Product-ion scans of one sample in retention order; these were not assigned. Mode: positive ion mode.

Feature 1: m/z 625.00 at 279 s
mz = [121.029, 149.024, 150.026, 156.081, 200.071, 201.074, 207.066, 247.058, 258.137, 265.108, 305.101, 306.104, 421.111, 422.115, 465.268, 479.247]
intensity = [10, 100, 7, 3, 24, 4, 11, 4, 4, 3, 37, 7, 22, 4, 8, 3]

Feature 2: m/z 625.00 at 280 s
mz = [121.029, 149.024, 150.027, 200.071, 201.075, 207.066, 247.058, 258.137, 305.101, 306.104, 421.111, 422.115, 465.268]
intensity = [10, 100, 6, 23, 3, 10, 4, 4, 32, 6, 17, 3, 6]

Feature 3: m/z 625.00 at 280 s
mz = [121.029, 149.024, 150.027, 200.071, 201.074, 207.066, 247.058, 258.137, 305.101, 306.104, 421.111, 465.268, 479.247]
intensity = [9, 100, 6, 23, 4, 10, 4, 4, 30, 5, 15, 8, 3]

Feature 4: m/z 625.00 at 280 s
mz = [121.029, 133.087, 149.024, 150.027, 199.032, 200.071, 201.074, 207.066, 247.058, 258.137, 305.101, 306.104, 421.111, 465.268, 479.247]
intensity = [8, 3, 100, 5, 3, 22, 3, 10, 4, 4, 29, 5, 14, 10, 4]

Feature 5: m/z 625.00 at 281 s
mz = [121.029, 133.087, 149.024, 150.027, 199.031, 200.071, 207.066, 247.057, 258.137, 305.100, 306.104, 421.111, 465.268, 479.247]
intensity = [8, 4, 100, 6, 4, 17, 12, 5, 3, 31, 5, 14, 12, 6]

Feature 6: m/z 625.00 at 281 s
mz = [112.112, 121.029, 133.087, 149.024, 149.147, 150.027, 156.082, 177.107, 199.031, 200.071, 207.066, 215.054, 247.058, 265.107, 305.100, 306.105, 421.111, 465.268, 466.271, 479.247]
intensity = [3, 10, 4, 100, 4, 9, 3, 3, 4, 14, 16, 4, 8, 4, 42, 7, 15, 16, 4, 10]

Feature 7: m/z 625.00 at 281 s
mz = [112.112, 121.029, 149.024, 150.028, 156.081, 177.104, 200.071, 207.066, 215.054, 247.058, 265.108, 305.100, 306.104, 421.111, 465.268, 479.247]
intensity = [4, 10, 100, 8, 3, 4, 7, 15, 3, 9, 4, 41, 6, 9, 15, 10]

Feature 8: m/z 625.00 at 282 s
mz = [121.029, 149.024, 150.026, 156.082, 177.103, 200.071, 207.066, 247.058, 265.108, 305.101, 306.104, 421.111, 465.268, 479.247]
intensity = [10, 100, 6, 3, 4, 5, 14, 9, 3, 39, 6, 6, 14, 9]

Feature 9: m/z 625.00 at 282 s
mz = [121.029, 149.024, 150.027, 156.081, 177.103, 200.071, 207.066, 247.058, 265.108, 305.100, 306.104, 421.111, 465.267, 466.271, 479.246]
intensity = [10, 100, 5, 3, 4, 7, 13, 9, 3, 36, 6, 4, 14, 3, 7]

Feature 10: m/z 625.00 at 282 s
mz = [121.029, 149.024, 150.028, 156.081, 177.103, 200.071, 207.066, 247.058, 265.108, 286.108, 305.101, 306.104, 421.111, 465.267, 479.246]
intensity = [11, 100, 7, 4, 4, 13, 13, 9, 3, 4, 36, 7, 3, 13, 5]

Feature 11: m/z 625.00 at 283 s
mz = [121.029, 149.024, 150.027, 156.082, 177.103, 200.071, 207.066, 247.058, 286.109, 305.101, 306.104, 465.268, 479.247]
intensity = [10, 100, 7, 4, 4, 19, 11, 9, 4, 32, 6, 8, 3]

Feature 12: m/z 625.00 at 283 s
mz = [121.029, 149.024, 150.027, 156.082, 177.103, 200.071, 201.074, 207.066, 247.058, 286.108, 305.101, 306.104, 465.268]
intensity = [9, 100, 6, 4, 4, 25, 4, 10, 8, 3, 28, 5, 5]

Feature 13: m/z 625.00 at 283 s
mz = [121.029, 149.024, 150.028, 156.081, 177.103, 200.071, 201.074, 207.066, 247.058, 286.108, 305.101, 306.104, 421.111, 465.267]
intensity = [9, 100, 7, 6, 5, 35, 5, 12, 8, 3, 30, 6, 3, 3]

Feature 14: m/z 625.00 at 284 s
mz = [121.029, 149.024, 150.027, 154.065, 156.081, 161.052, 172.076, 177.103, 200.071, 201.074, 207.066, 247.058, 305.101, 306.104, 421.111]
intensity = [9, 100, 6, 3, 7, 3, 3, 4, 42, 6, 12, 8, 30, 6, 4]

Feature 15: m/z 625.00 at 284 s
mz = [121.029, 149.024, 150.027, 154.065, 156.081, 161.053, 172.076, 200.071, 201.074, 207.065, 247.058, 305.100, 306.104, 421.110]
intensity = [9, 100, 6, 4, 10, 3, 4, 53, 8, 11, 8, 31, 6, 5]

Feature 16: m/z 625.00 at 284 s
mz = [121.029, 128.061, 149.023, 150.028, 154.065, 156.081, 161.050, 172.075, 184.112, 200.071, 201.075, 207.065, 247.058, 305.100, 306.104, 421.111]
intensity = [8, 3, 100, 6, 5, 14, 3, 5, 3, 66, 7, 10, 8, 29, 5, 8]

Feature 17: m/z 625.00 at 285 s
mz = [121.029, 127.055, 128.062, 149.024, 150.027, 154.065, 156.081, 157.085, 172.076, 184.113, 200.071, 200.144, 201.074, 207.066, 215.054, 247.058, 282.150, 286.108, 305.100, 306.104, 421.111]
intensity = [6, 4, 5, 65, 6, 8, 20, 3, 9, 4, 100, 3, 10, 11, 4, 7, 4, 4, 28, 4, 12]

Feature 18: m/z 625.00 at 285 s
mz = [128.062, 149.024, 154.065, 156.081, 172.076, 200.071, 201.074, 207.066, 247.058, 282.150, 286.108, 305.100, 421.111]
intensity = [4, 31, 7, 15, 7, 100, 10, 6, 4, 3, 4, 14, 10]

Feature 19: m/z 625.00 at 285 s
mz = [149.024, 154.066, 156.081, 172.076, 200.071, 201.075, 207.066, 247.058, 286.108, 305.100, 421.111]
intensity = [22, 7, 11, 5, 100, 12, 5, 3, 5, 10, 8]

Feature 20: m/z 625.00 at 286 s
mz = [149.024, 154.065, 156.081, 172.076, 200.071, 201.075, 207.066, 247.058, 286.108, 305.100, 421.111]
intensity = [27, 7, 9, 4, 100, 13, 6, 4, 6, 12, 7]

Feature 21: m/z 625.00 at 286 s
mz = [98.024, 112.112, 121.029, 128.062, 149.024, 150.027, 154.066, 156.081, 172.076, 200.071, 200.214, 201.074, 207.066, 247.058, 265.107, 282.149, 286.108, 296.148, 305.100, 306.104, 421.111, 509.293, 523.273]
intensity = [3, 4, 6, 5, 56, 5, 12, 12, 4, 100, 4, 16, 13, 8, 4, 3, 8, 5, 25, 4, 11, 6, 3]

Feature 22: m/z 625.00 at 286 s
mz = [98.024, 112.113, 115.054, 121.029, 127.054, 128.062, 129.069, 149.024, 150.027, 154.065, 156.081, 200.071, 201.074, 207.066, 215.053, 247.058, 265.107, 273.095, 286.108, 296.147, 305.100, 305.156, 306.104, 365.193, 421.111, 453.174, 509.293, 523.273]
intensity = [5, 6, 4, 8, 4, 6, 3, 77, 7, 11, 11, 100, 14, 21, 6, 12, 6, 4, 8, 8, 36, 5, 6, 3, 17, 6, 12, 6]

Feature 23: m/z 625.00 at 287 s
mz = [112.112, 115.054, 121.029, 128.062, 133.087, 145.076, 149.024, 150.027, 154.066, 156.082, 157.051, 200.071, 201.074, 207.066, 215.053, 247.059, 265.108, 273.095, 286.108, 296.148, 305.100, 305.157, 306.105, 421.111, 453.174, 509.294, 523.274, 539.303]
intensity = [11, 6, 9, 10, 6, 6, 100, 8, 10, 10, 8, 79, 11, 36, 11, 16, 10, 9, 6, 9, 43, 10, 6, 31, 11, 22, 13, 7]

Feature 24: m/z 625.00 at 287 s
mz = [112.113, 115.054, 121.029, 128.062, 133.086, 145.076, 149.024, 150.028, 157.051, 200.071, 207.066, 214.087, 215.053, 247.059, 265.107, 273.095, 296.148, 305.100, 305.156, 365.194, 421.111, 422.115, 442.234, 453.174, 509.294, 523.274, 539.304, 562.394]
intensity = [17, 9, 9, 15, 10, 9, 100, 8, 12, 47, 49, 8, 16, 17, 15, 15, 8, 38, 17, 8, 52, 10, 9, 19, 28, 23, 10, 9]

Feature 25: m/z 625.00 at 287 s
mz = [112.112, 115.055, 118.065, 121.029, 128.062, 129.068, 133.086, 145.076, 149.024, 157.051, 200.071, 207.066, 212.143, 214.087, 215.054, 247.058, 265.108, 273.094, 305.100, 305.157, 365.194, 421.111, 422.115, 442.235, 453.174, 509.293, 523.273, 562.394]
intensity = [19, 10, 14, 11, 18, 10, 15, 18, 100, 15, 24, 53, 10, 10, 16, 17, 18, 15, 36, 21, 10, 69, 13, 9, 23, 30, 30, 16]

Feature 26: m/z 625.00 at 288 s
mz = [112.112, 118.065, 121.029, 128.063, 133.087, 145.076, 149.024, 157.051, 200.072, 207.066, 212.142, 215.054, 227.155, 247.059, 265.108, 273.095, 305.100, 305.157, 337.164, 362.191, 365.194, 421.111, 422.115, 453.175, 509.294, 523.273, 525.285, 562.394]
intensity = [18, 29, 9, 15, 18, 33, 100, 16, 11, 42, 10, 9, 16, 20, 17, 10, 40, 20, 9, 12, 10, 61, 11, 22, 29, 28, 9, 20]

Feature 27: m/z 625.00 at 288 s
mz = [91.054, 112.112, 118.066, 121.029, 128.062, 133.087, 145.077, 149.024, 150.027, 157.051, 177.112, 207.066, 212.142, 227.155, 247.058, 265.107, 305.100, 305.156, 337.163, 362.192, 365.193, 421.111, 422.114, 453.174, 509.293, 523.273, 525.284, 562.394]
intensity = [11, 16, 54, 10, 13, 18, 65, 100, 8, 14, 8, 37, 8, 33, 21, 15, 45, 19, 9, 11, 9, 53, 10, 20, 31, 22, 9, 18]

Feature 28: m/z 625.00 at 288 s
mz = [55.055, 83.086, 89.060, 91.055, 112.112, 118.066, 121.029, 128.063, 133.086, 140.071, 145.077, 146.079, 149.024, 157.051, 207.066, 227.155, 228.158, 247.059, 265.108, 305.101, 305.158, 362.192, 365.195, 421.112, 453.175, 509.295, 523.275, 562.396]
intensity = [19, 14, 13, 17, 16, 78, 8, 10, 13, 8, 100, 9, 95, 12, 30, 53, 9, 18, 13, 43, 19, 9, 8, 41, 21, 23, 13, 10]

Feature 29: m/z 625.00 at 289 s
mz = [91.055, 112.112, 117.059, 118.065, 119.069, 121.029, 128.062, 133.086, 140.070, 145.076, 146.079, 149.024, 150.027, 157.050, 207.066, 209.202, 227.155, 228.158, 247.058, 265.108, 305.100, 305.157, 365.194, 421.111, 453.173, 509.294, 523.273, 562.395]
intensity = [12, 8, 7, 85, 7, 7, 7, 8, 7, 100, 10, 75, 6, 8, 23, 7, 51, 10, 15, 10, 33, 22, 7, 29, 23, 21, 11, 8]

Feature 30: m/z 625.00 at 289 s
mz = [91.055, 112.112, 117.059, 118.065, 119.070, 121.029, 128.062, 133.086, 140.071, 145.076, 146.079, 149.024, 150.027, 157.050, 207.066, 209.202, 214.087, 227.155, 228.158, 247.059, 265.108, 305.100, 305.157, 365.193, 421.111, 453.174, 509.294, 523.274]
intensity = [11, 6, 7, 87, 8, 6, 5, 5, 7, 100, 11, 65, 5, 5, 19, 8, 4, 51, 10, 12, 7, 28, 18, 6, 18, 20, 18, 9]

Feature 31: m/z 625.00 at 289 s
mz = [91.055, 112.112, 117.059, 118.065, 119.069, 121.028, 140.071, 145.076, 146.079, 149.024, 150.027, 207.066, 209.202, 214.086, 222.150, 227.155, 228.158, 247.058, 265.108, 305.100, 305.156, 306.105, 365.193, 421.111, 453.174, 509.293, 510.297, 523.273]
intensity = [11, 5, 7, 88, 8, 6, 8, 100, 11, 63, 5, 16, 9, 5, 4, 52, 10, 11, 5, 27, 11, 4, 5, 12, 12, 18, 4, 7]

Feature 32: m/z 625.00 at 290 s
mz = [91.055, 112.113, 117.058, 118.066, 119.069, 121.029, 140.071, 145.077, 146.079, 149.024, 150.027, 207.066, 209.202, 214.087, 222.149, 227.155, 228.158, 247.059, 265.108, 305.101, 305.157, 306.104, 365.193, 421.111, 453.174, 509.294, 510.297, 523.273]
intensity = [11, 4, 6, 91, 8, 6, 8, 100, 11, 62, 5, 16, 9, 5, 4, 53, 10, 9, 4, 26, 5, 4, 4, 7, 5, 20, 4, 6]

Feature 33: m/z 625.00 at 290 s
mz = [91.055, 112.112, 117.058, 118.066, 119.069, 121.029, 127.124, 140.071, 145.076, 146.080, 149.024, 150.027, 207.066, 209.202, 214.087, 222.150, 227.155, 228.158, 247.059, 265.108, 305.100, 306.104, 365.194, 421.111, 450.295, 509.294, 510.297, 523.275]
intensity = [13, 3, 8, 99, 9, 6, 3, 7, 100, 9, 63, 5, 14, 9, 6, 3, 55, 11, 9, 3, 26, 4, 4, 5, 3, 23, 5, 7]

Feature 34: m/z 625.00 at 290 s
mz = [91.055, 117.059, 118.065, 119.069, 121.029, 140.071, 145.076, 146.081, 149.024, 150.027, 207.066, 209.202, 214.087, 227.155, 228.158, 247.058, 305.100, 365.194, 421.112, 509.294, 510.297, 523.274]
intensity = [10, 6, 96, 5, 5, 4, 100, 10, 45, 4, 11, 7, 5, 45, 10, 6, 19, 4, 5, 18, 4, 6]

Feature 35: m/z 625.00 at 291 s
mz = [91.055, 117.059, 118.066, 119.069, 121.029, 145.076, 146.079, 149.024, 207.066, 209.202, 214.087, 227.155, 228.158, 247.058, 301.155, 305.100, 365.194, 421.111, 509.294, 510.297, 523.273]
intensity = [9, 6, 100, 8, 4, 97, 7, 36, 11, 7, 7, 43, 9, 6, 3, 16, 5, 6, 16, 4, 8]

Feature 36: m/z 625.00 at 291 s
mz = [91.055, 112.113, 117.059, 118.065, 119.069, 121.029, 127.124, 128.054, 145.076, 146.080, 149.024, 157.050, 162.038, 207.066, 209.202, 214.087, 227.155, 228.158, 247.058, 265.107, 301.155, 305.101, 365.194, 421.111, 509.294, 510.297, 523.273, 562.395]
intensity = [11, 4, 8, 89, 8, 4, 4, 4, 100, 11, 40, 4, 6, 16, 10, 15, 53, 10, 8, 5, 8, 17, 9, 13, 20, 5, 13, 4]

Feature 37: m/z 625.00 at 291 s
mz = [91.054, 112.113, 117.059, 118.066, 119.070, 128.054, 145.076, 146.080, 149.024, 157.050, 162.038, 205.133, 207.066, 209.202, 214.087, 227.155, 228.158, 247.059, 265.107, 301.155, 305.101, 365.194, 421.111, 437.081, 509.294, 523.273, 562.395, 577.313]
intensity = [14, 9, 10, 89, 8, 9, 100, 11, 44, 8, 13, 7, 27, 13, 26, 53, 10, 10, 9, 12, 18, 17, 28, 8, 33, 22, 8, 7]

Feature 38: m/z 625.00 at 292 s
mz = [91.054, 112.113, 117.060, 118.065, 128.055, 145.077, 149.024, 157.050, 162.038, 205.133, 207.066, 209.202, 214.087, 227.155, 247.059, 265.107, 301.155, 305.101, 365.194, 393.153, 421.111, 437.081, 509.294, 510.297, 523.274, 537.255, 562.393, 577.312]
intensity = [19, 20, 15, 91, 17, 100, 66, 15, 27, 17, 54, 20, 41, 53, 15, 19, 17, 21, 39, 18, 56, 16, 85, 18, 50, 11, 16, 16]

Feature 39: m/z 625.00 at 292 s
mz = [91.054, 112.113, 118.066, 128.057, 145.076, 149.024, 151.123, 157.051, 162.038, 170.117, 205.133, 207.066, 209.202, 214.087, 227.155, 233.202, 265.107, 273.095, 305.101, 365.194, 393.153, 421.111, 437.081, 465.139, 509.294, 510.298, 523.274, 562.394]
intensity = [13, 22, 41, 14, 42, 57, 12, 15, 20, 14, 15, 54, 13, 24, 22, 17, 16, 14, 12, 48, 22, 48, 12, 12, 100, 22, 48, 12]

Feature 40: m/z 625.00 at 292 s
mz = [91.055, 112.113, 118.066, 145.076, 149.024, 151.123, 157.051, 162.039, 170.117, 180.102, 205.133, 207.066, 214.086, 233.202, 265.108, 273.095, 297.218, 307.153, 365.194, 366.198, 393.153, 421.112, 450.293, 465.138, 509.294, 510.297, 523.274, 537.256]
intensity = [11, 23, 19, 19, 57, 25, 13, 12, 17, 11, 11, 55, 11, 37, 14, 15, 13, 13, 54, 11, 26, 44, 11, 14, 100, 23, 47, 12]

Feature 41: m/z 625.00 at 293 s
mz = [69.045, 112.113, 115.054, 118.066, 145.076, 149.024, 151.123, 157.051, 170.118, 180.102, 207.066, 215.141, 229.049, 233.202, 234.205, 265.108, 273.095, 297.218, 307.153, 365.194, 366.198, 393.153, 421.112, 450.294, 465.138, 509.294, 510.297, 523.274]
intensity = [20, 31, 11, 12, 12, 69, 46, 14, 21, 12, 75, 10, 10, 73, 12, 14, 18, 19, 13, 68, 14, 32, 51, 16, 17, 100, 22, 47]

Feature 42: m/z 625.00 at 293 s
mz = [69.045, 91.055, 100.113, 112.113, 115.054, 128.062, 149.024, 151.123, 157.050, 170.118, 207.066, 208.069, 215.140, 233.202, 234.206, 265.108, 273.095, 297.218, 307.153, 365.195, 366.198, 393.153, 421.111, 450.294, 465.137, 509.294, 510.298, 523.275]
intensity = [25, 9, 11, 30, 10, 10, 78, 62, 16, 13, 89, 12, 13, 100, 17, 14, 18, 22, 11, 57, 11, 32, 53, 19, 19, 72, 16, 45]

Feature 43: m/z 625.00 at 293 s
mz = [69.045, 100.112, 112.112, 115.054, 149.024, 151.123, 157.051, 169.134, 207.066, 208.069, 215.139, 228.102, 229.049, 233.202, 234.205, 265.108, 273.095, 297.218, 307.153, 365.194, 393.153, 421.111, 422.114, 450.294, 465.138, 509.294, 523.277, 539.176]
intensity = [25, 9, 25, 9, 80, 62, 13, 13, 94, 11, 14, 8, 9, 100, 17, 11, 16, 24, 8, 35, 27, 51, 10, 19, 16, 32, 33, 7]

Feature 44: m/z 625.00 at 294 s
mz = [69.045, 100.112, 112.112, 115.053, 149.024, 151.123, 156.102, 157.050, 169.134, 207.066, 208.069, 215.140, 228.101, 229.049, 233.202, 234.205, 251.213, 265.107, 273.094, 297.218, 365.194, 393.153, 421.111, 422.114, 450.294, 465.138, 509.293, 523.277]
intensity = [25, 8, 18, 9, 81, 59, 8, 13, 16, 100, 13, 16, 7, 10, 96, 17, 9, 9, 13, 29, 20, 22, 54, 10, 25, 14, 12, 23]

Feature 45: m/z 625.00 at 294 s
mz = [69.045, 99.008, 112.112, 115.053, 149.024, 151.123, 156.102, 157.051, 169.134, 207.066, 208.069, 215.139, 228.103, 229.049, 233.202, 234.204, 251.212, 265.108, 273.095, 297.218, 365.193, 393.153, 421.111, 422.114, 450.294, 451.298, 465.138, 523.277]
intensity = [22, 7, 14, 8, 79, 56, 8, 12, 17, 100, 12, 15, 8, 12, 90, 14, 9, 7, 14, 28, 12, 20, 56, 10, 29, 7, 12, 16]

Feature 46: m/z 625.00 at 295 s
mz = [69.045, 99.008, 112.112, 115.054, 149.024, 151.123, 157.050, 169.134, 207.066, 208.069, 215.140, 228.104, 229.048, 233.202, 234.205, 251.212, 265.108, 273.094, 297.218, 365.194, 384.204, 393.153, 421.111, 422.114, 422.182, 450.294, 465.137, 523.276]
intensity = [22, 7, 11, 7, 80, 54, 12, 12, 100, 12, 12, 7, 12, 90, 15, 7, 8, 13, 21, 9, 8, 18, 56, 10, 7, 30, 11, 11]

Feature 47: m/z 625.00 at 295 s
mz = [69.045, 112.112, 115.054, 133.087, 149.024, 151.123, 157.051, 169.134, 207.066, 208.069, 215.139, 228.105, 229.048, 233.202, 234.205, 265.107, 273.095, 297.218, 311.185, 365.193, 384.204, 393.152, 421.110, 422.115, 450.293, 465.137, 523.273, 553.320]
intensity = [26, 10, 7, 8, 77, 63, 11, 7, 94, 11, 7, 9, 15, 100, 17, 8, 11, 11, 7, 7, 11, 15, 52, 10, 24, 10, 8, 8]

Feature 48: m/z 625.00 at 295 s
mz = [69.045, 112.112, 115.055, 121.029, 133.087, 149.024, 151.123, 152.126, 157.051, 207.066, 208.069, 215.053, 228.105, 229.048, 233.202, 234.205, 265.107, 273.095, 365.194, 384.205, 393.152, 421.111, 422.115, 450.294, 465.138, 523.273, 553.320, 569.313]
intensity = [27, 7, 5, 5, 7, 55, 64, 7, 8, 64, 8, 5, 8, 13, 100, 18, 6, 8, 6, 11, 9, 41, 8, 11, 9, 6, 8, 5]

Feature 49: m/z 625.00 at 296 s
mz = [69.045, 112.112, 121.029, 133.087, 149.024, 151.123, 152.126, 157.051, 207.066, 208.069, 214.087, 215.053, 228.104, 229.049, 233.202, 234.205, 265.108, 273.095, 365.194, 384.205, 393.153, 421.112, 422.115, 450.295, 465.138, 523.274, 553.320, 569.313]
intensity = [29, 5, 4, 6, 40, 68, 7, 6, 44, 5, 4, 5, 8, 14, 100, 20, 5, 6, 5, 9, 6, 36, 7, 5, 8, 4, 7, 4]

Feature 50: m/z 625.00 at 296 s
mz = [69.045, 112.112, 115.055, 121.029, 133.087, 149.024, 151.123, 152.126, 157.050, 207.066, 208.069, 214.087, 215.054, 228.103, 229.048, 233.202, 234.205, 265.108, 273.096, 365.194, 384.205, 393.153, 421.111, 422.115, 465.138, 523.273, 553.320, 567.299]
intensity = [30, 5, 3, 5, 4, 38, 71, 7, 5, 37, 4, 5, 5, 7, 18, 100, 20, 5, 5, 4, 6, 5, 39, 7, 8, 4, 7, 4]

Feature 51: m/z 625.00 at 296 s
mz = [69.045, 112.112, 121.029, 133.087, 149.024, 151.124, 152.126, 157.051, 171.006, 189.056, 207.066, 208.070, 214.087, 215.054, 228.104, 229.048, 233.202, 234.205, 265.108, 273.096, 365.194, 393.154, 421.112, 422.115, 465.138, 523.274, 553.321, 567.300]
intensity = [29, 5, 6, 4, 47, 68, 7, 6, 4, 4, 41, 5, 8, 5, 7, 28, 100, 18, 7, 5, 4, 5, 51, 9, 10, 4, 8, 7]

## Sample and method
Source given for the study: cover crops
Preparation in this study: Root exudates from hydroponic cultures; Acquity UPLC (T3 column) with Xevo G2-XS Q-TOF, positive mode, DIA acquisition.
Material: root exudate
Method: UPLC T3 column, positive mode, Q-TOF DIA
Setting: hydroponic
Dataset: CoverCrop RootExudates LCMS/MS DIA
